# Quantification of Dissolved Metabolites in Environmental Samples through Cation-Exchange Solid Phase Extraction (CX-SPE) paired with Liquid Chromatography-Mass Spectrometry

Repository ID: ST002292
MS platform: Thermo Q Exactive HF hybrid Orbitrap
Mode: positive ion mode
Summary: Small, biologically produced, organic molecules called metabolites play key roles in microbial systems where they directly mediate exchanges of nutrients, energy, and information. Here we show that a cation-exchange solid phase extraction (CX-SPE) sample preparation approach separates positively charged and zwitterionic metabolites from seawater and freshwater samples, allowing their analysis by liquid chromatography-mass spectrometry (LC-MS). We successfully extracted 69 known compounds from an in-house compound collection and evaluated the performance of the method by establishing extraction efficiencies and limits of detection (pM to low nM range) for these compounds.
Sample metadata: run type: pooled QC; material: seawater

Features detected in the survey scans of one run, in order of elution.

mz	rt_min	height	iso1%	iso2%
292.036	15.63	1.9e4	-	-
196.941	15.63	1.4e4	-	-
402.884	15.71	1.8e4	-	-
112.062	15.73	3.4e4	-	-
120.081	15.73	1.5e4	-	-
73.085	15.73	1.5e4	-	-
97.051	15.75	1.6e4	-	-
181.034	15.76	8.8e4	-	-
213.094	15.76	2.0e4	-	-
193.095	15.76	1.6e4	-	-
181.170	15.81	1.4e4	-	-
135.102	15.88	1.6e4	-	-
105.045	15.89	5.0e4	-	-
218.937	15.89	2.6e4	-	-
206.047	15.89	1.6e4	-	-
286.850	15.98	1.9e4	-	-
284.849	15.99	1.4e4	-	-
265.104	16.04	1.4e4	-	-
105.045	16.06	4.6e4	-	-
179.064	16.16	1.5e4	-	-
130.098	16.21	1.7e4	-	-
155.087	16.32	6.0e4	-	-
298.944	16.32	1.4e4	-	-
112.062	16.41	4.7e4	-	-
120.056	16.41	3.0e4	-	-
70.041	16.42	1.9e4	-	-
181.015	16.44	2.4e4	-	-
97.052	16.44	1.8e4	-	-
144.081	16.44	1.6e4	-	-
371.197	16.45	1.4e4	-	-
208.935	16.50	6.9e4	-	-
222.951	16.52	3.1e4	-	-
207.018	16.54	9.0e4	-	-
209.013	16.54	4.4e4	-	-
164.971	16.54	4.1e4	-	-
158.986	16.54	3.1e4	-	-
276.963	16.54	2.5e4	-	-
118.069	16.54	2.4e4	-	-
188.948	16.54	2.0e4	-	-
108.045	16.54	1.5e4	-	-
